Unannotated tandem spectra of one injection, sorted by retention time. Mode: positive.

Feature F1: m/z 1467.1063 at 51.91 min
ions = [(1408.078, 8), (917.695, 6), (749.636, 7), (748.629, 15), (747.627, 14), (746.648, 7), (735.607, 40), (734.622, 100), (733.658, 99), (732.684, 44)]

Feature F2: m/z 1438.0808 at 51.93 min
ions = [(1379.131, 6), (915.711, 7), (889.697, 6), (746.699, 15), (732.671, 100), (720.700, 13), (707.433, 3), (706.648, 90)]

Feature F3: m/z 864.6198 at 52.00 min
ions = [(846.796, 9), (806.702, 65), (805.523, 3), (702.495, 8), (679.625, 36), (665.800, 3), (653.769, 22), (540.609, 100), (522.644, 6)]

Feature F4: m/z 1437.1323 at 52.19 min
ions = [(916.518, 6), (915.666, 94), (746.667, 9), (733.635, 4), (732.664, 100), (719.747, 3), (706.634, 4), (705.677, 63)]

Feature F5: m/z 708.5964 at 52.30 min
ions = [(186.078, 22), (185.077, 33), (184.073, 100)]

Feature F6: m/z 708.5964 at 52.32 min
ions = [(690.670, 4), (186.010, 23), (184.990, 36), (184.022, 100)]

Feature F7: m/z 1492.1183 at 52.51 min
ions = [(186.078, 3), (185.077, 13), (184.073, 100), (125.000, 13), (98.984, 5)]

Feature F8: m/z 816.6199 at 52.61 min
ions = [(799.689, 6), (798.749, 5), (758.663, 23), (757.573, 25), (718.664, 12), (633.628, 3), (631.652, 100), (630.670, 14), (629.688, 13), (184.079, 18)]

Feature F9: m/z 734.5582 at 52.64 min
ions = [(185.935, 11), (184.984, 31), (183.984, 100)]

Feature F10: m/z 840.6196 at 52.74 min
ions = [(822.809, 4), (782.648, 62), (655.645, 100), (654.699, 17), (653.614, 10), (641.702, 6), (629.677, 4)]

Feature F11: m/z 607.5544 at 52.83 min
ions = [(532.647, 24), (323.346, 13), (322.331, 27), (321.345, 27), (268.264, 39), (267.249, 54), (266.283, 100), (265.274, 92), (248.256, 19), (247.254, 19)]

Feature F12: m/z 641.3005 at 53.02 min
ions = [(624.339, 100), (623.593, 23), (340.049, 40), (267.256, 86), (249.312, 5)]

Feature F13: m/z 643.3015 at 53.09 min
ions = [(626.364, 100), (625.184, 13), (623.853, 3), (359.440, 6), (342.051, 16), (341.080, 6), (340.116, 10), (269.265, 19), (268.304, 19), (267.269, 41)]

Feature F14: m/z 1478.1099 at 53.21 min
ions = [(1420.181, 9), (941.674, 6), (773.647, 14), (772.634, 14), (759.646, 95), (758.668, 100), (735.638, 14), (734.637, 13), (721.643, 81), (720.647, 93)]

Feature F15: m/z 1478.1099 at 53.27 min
ions = [(1419.115, 6), (941.709, 6), (903.704, 6), (772.672, 15), (758.649, 100), (734.679, 13), (720.639, 84)]

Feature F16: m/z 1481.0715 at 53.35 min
ions = [(774.634, 18), (773.612, 21), (761.645, 42), (760.621, 100), (759.618, 96), (758.718, 35), (723.636, 34), (722.576, 74), (721.605, 81), (720.628, 46)]

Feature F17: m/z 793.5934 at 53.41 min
ions = [(735.523, 4), (712.660, 8), (653.616, 31), (652.754, 6), (651.631, 8), (609.654, 4), (186.037, 6), (184.946, 19), (183.996, 100)]

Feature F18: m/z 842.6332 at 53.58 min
ions = [(824.740, 5), (784.692, 27), (783.645, 10), (782.589, 4), (657.689, 100), (656.677, 15), (655.731, 11), (183.979, 23)]

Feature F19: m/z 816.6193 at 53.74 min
ions = [(718.485, 11), (631.563, 8), (605.550, 13), (184.073, 100), (125.000, 4)]

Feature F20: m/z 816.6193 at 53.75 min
ions = [(758.641, 6), (757.560, 7), (718.550, 9), (675.573, 16), (631.639, 100), (630.638, 5), (629.633, 4), (617.598, 3), (605.592, 34), (183.977, 6)]

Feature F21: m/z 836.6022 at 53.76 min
ions = [(749.548, 7), (738.638, 3), (651.558, 54), (629.622, 3), (185.942, 7), (184.942, 26), (183.941, 100)]

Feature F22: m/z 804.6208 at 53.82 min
ions = [(745.479, 26), (621.486, 63), (605.551, 65), (599.504, 7), (184.073, 100), (146.982, 14), (102.055, 4)]

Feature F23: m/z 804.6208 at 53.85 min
ions = [(746.657, 68), (745.592, 80), (744.779, 6), (621.682, 12), (605.625, 100), (184.016, 8)]

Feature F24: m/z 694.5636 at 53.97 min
ions = [(186.078, 10), (185.077, 26), (184.073, 100)]

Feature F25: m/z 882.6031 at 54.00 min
ions = [(795.489, 28), (502.330, 16), (312.297, 16), (311.294, 15), (284.267, 21), (283.263, 23), (256.236, 16), (255.232, 28), (227.200, 14), (184.073, 100)]

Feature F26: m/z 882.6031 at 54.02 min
ions = [(864.724, 18), (823.582, 35), (822.524, 100), (795.707, 60), (600.459, 13), (504.506, 25), (502.342, 20), (284.314, 14), (283.302, 25), (256.225, 13)]

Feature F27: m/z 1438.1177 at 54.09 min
ions = [(1379.149, 5), (929.580, 12), (875.581, 4), (760.677, 15), (747.602, 7), (746.598, 79), (706.620, 12), (692.607, 100), (691.823, 9), (690.581, 5)]

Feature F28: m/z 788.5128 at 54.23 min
ions = [(746.193, 3), (745.577, 99), (729.653, 5), (665.644, 7), (647.652, 100), (603.670, 32), (186.058, 4), (185.055, 5), (184.058, 18)]

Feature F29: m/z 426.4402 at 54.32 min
ions = [(409.429, 69), (408.421, 100), (398.459, 5), (366.359, 13), (343.419, 6), (338.404, 11), (259.293, 7), (255.249, 5), (199.160, 7), (198.247, 7)]

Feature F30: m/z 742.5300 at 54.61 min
ions = [(683.538, 5), (682.537, 10), (601.561, 100), (183.990, 13)]

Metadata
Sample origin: Homo sapiens
Instrument: LTQ Orbitrap Velos
Method: lipidomics, positive mode
Treatment: icMERS-CoV infection
Time: 3 hours
Material: Calu-3 2B4 cells
Title: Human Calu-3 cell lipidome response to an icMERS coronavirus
